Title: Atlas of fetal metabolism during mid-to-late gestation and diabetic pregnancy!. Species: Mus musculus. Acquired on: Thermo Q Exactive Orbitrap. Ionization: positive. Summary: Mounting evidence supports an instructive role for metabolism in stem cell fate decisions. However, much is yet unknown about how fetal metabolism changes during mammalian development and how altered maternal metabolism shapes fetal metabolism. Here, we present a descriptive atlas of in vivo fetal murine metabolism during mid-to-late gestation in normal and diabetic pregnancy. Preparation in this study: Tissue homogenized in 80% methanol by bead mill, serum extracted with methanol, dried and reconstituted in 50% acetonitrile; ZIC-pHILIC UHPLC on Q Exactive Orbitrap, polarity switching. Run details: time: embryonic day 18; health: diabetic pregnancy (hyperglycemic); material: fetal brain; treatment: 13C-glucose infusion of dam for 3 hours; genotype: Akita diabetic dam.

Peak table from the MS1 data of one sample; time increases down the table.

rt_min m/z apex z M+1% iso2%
1.36 518.337 3.1e5 - - -
1.42 504.322 1.4e7 1 31 6
1.42 654.329 3.3e6 1 33 -
1.42 836.540 2.2e6 1 51 21
1.42 748.524 7.8e5 1 45 26
1.42 904.586 7.6e5 1 55 -
1.42 884.539 6.5e5 1 65 -
1.42 638.334 6.2e5 1 41 -
1.42 680.477 6.0e5 1 45 -
1.42 487.295 4.5e5 - - -
1.42 812.541 4.4e5 1 63 -
1.42 672.339 2.8e5 - - -
1.42 834.525 2.5e5 - - -
1.42 876.556 2.2e5 - - -
1.42 801.549 2.2e5 - - -
1.46 782.566 8.3e6 1 51 27
1.46 806.566 5.9e6 1 46 -
1.46 808.581 4.4e6 1 49 -
1.46 786.598 3.2e6 1 45 29
1.46 810.597 2.7e6 1 52 20
1.46 780.550 2.1e6 1 53 -
1.46 832.581 1.6e6 1 57 -
1.46 834.596 1.3e6 1 51 -
1.46 804.550 1.3e6 1 62 -
1.46 764.519 1.2e6 1 49 -
1.46 768.565 1.1e6 1 47 -
1.46 728.520 9.8e5 1 49 -
1.46 778.534 6.5e5 1 63 -
1.46 792.549 5.8e5 1 49 -
1.46 918.573 5.5e5 1 72 -
1.46 790.533 4.8e5 1 59 -
1.46 78.503 4.7e5 - - -
1.46 738.572 4.5e5 1 58 -
1.46 86.951 4.5e5 - - -
1.46 902.573 4.4e5 1 50 -
1.46 81.170 3.3e5 - - -
1.46 89.618 3.3e5 - - -
1.46 718.535 3.2e5 - - -
1.46 710.547 3.2e5 1 69 51
1.46 740.519 3.0e5 - - -
1.46 570.455 2.6e5 - - -
1.46 830.566 2.5e5 - - -
1.46 724.524 2.3e5 - - -
1.46 87.063 2.3e5 - - -
1.46 89.842 1.9e5 - - -
1.51 732.550 3.2e7 1 44 21
1.51 760.581 2.2e7 1 50 14
1.51 758.566 9.8e6 1 51 -
1.51 730.535 6.3e6 1 46 -
1.51 704.519 6.2e6 1 42 -
1.51 81.394 1.8e6 - - -
1.51 756.550 1.4e6 1 52 -
1.51 84.508 1.2e6 - - -
1.51 502.314 1.2e6 1 29 -
1.51 754.534 8.2e5 1 50 -
1.51 81.505 7.5e5 - - -
1.51 84.620 5.8e5 - - -
1.51 84.284 5.3e5 - - -
1.51 702.503 5.1e5 1 51 -
1.51 338.340 4.9e5 - - -
1.51 300.197 4.6e5 - - -
1.51 384.770 4.5e5 2 49 -
1.51 438.377 3.8e5 - - -
1.51 746.602 3.3e5 1 64 -
1.51 78.279 3.1e5 - - -
1.51 746.566 2.8e5 1 56 -
1.51 468.189 2.4e5 - - -
1.51 84.396 2.4e5 - - -
1.51 81.618 2.3e5 - - -
1.51 766.601 2.1e5 - - -
1.51 532.383 2.1e5 - - -
1.51 744.587 2.1e5 - - -
1.51 526.430 2.0e5 - - -
1.51 391.282 1.9e5 - - -
1.51 81.617 1.9e5 - - -
1.56 706.535 9.1e6 1 40 15
1.56 265.251 2.3e6 1 21 -
1.56 310.309 2.0e6 1 23 -
1.56 678.504 1.7e6 1 40 25
1.56 282.291 1.6e6 1 23 -
1.56 563.502 1.1e6 - - -
1.56 282.340 1.0e6 - - -
1.56 593.596 7.9e5 1 44 -
1.56 563.512 7.1e5 - - -
1.56 170.117 6.7e5 - - -
1.56 280.277 5.2e5 - - -
1.56 312.324 5.0e5 - - -
1.56 282.238 4.0e5 - - -
1.56 466.174 3.9e5 - - -
1.56 394.351 3.7e5 - - -
1.56 718.571 3.1e5 - - -
1.56 452.393 2.9e5 - - -
1.56 304.247 2.8e5 - - -
1.56 444.330 2.7e5 - - -
1.56 282.655 2.4e5 - - -
1.56 91.286 2.3e5 - - -
1.56 364.340 2.2e5 - - -
1.56 424.361 2.0e5 - - -
1.56 78.615 2.0e5 - - -
1.56 380.335 1.9e5 - - -
